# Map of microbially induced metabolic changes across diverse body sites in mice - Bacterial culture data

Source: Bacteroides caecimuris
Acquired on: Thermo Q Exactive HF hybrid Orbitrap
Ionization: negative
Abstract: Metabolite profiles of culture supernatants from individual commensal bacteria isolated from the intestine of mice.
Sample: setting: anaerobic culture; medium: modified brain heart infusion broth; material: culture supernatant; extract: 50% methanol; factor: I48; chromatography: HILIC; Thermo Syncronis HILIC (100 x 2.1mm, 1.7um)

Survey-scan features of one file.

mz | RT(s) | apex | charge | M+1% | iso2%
273.071 | 373 | 1.7e4 | - | - | -
462.181 | 373 | 1.4e4 | - | - | -
426.836 | 373 | 1.3e4 | - | - | -
308.959 | 373 | 1.3e4 | - | - | -
486.044 | 374 | 4.1e4 | 1 | 15 | -
283.119 | 374 | 3.5e4 | - | - | -
129.975 | 374 | 3.0e4 | - | - | -
267.091 | 374 | 2.4e4 | - | - | -
292.102 | 374 | 2.1e4 | - | - | -
395.892 | 374 | 1.5e4 | - | - | -
112.977 | 374 | 1.3e4 | - | - | -
146.908 | 374 | 1.3e4 | - | - | -
112.977 | 374 | 1.3e4 | - | - | -
182.873 | 375 | 2.9e4 | - | - | -
123.911 | 375 | 2.7e4 | - | - | -
243.061 | 375 | 1.6e4 | - | - | -
394.194 | 376 | 3.7e4 | 1 | 23 | -
543.166 | 376 | 1.3e4 | - | - | -
295.111 | 376 | 1.8e4 | - | - | -
249.804 | 376 | 1.5e4 | - | - | -
112.977 | 377 | 2.2e4 | - | - | -
426.165 | 377 | 1.6e4 | - | - | -
263.139 | 377 | 1.4e4 | - | - | -
423.944 | 377 | 1.3e4 | - | - | -
121.913 | 378 | 8.4e4 | - | - | -
378.126 | 378 | 5.4e4 | 1 | 21 | -
446.113 | 378 | 4.7e4 | 1 | 16 | -
424.132 | 378 | 4.3e4 | 1 | 13 | -
328.902 | 378 | 2.9e4 | - | - | -
514.100 | 378 | 1.7e4 | - | - | -
468.095 | 378 | 1.2e4 | - | - | -
113.007 | 378 | 9.7e4 | - | - | -
314.134 | 378 | 2.8e4 | 1 | 17 | -
192.928 | 379 | 4.3e4 | - | - | -
224.998 | 379 | 3.6e4 | - | - | -
84.990 | 380 | 1.0e5 | - | - | -
151.996 | 380 | 2.8e4 | - | - | -
113.989 | 380 | 2.7e4 | - | - | -
112.975 | 380 | 2.6e4 | - | - | -
300.118 | 380 | 1.2e4 | - | - | -
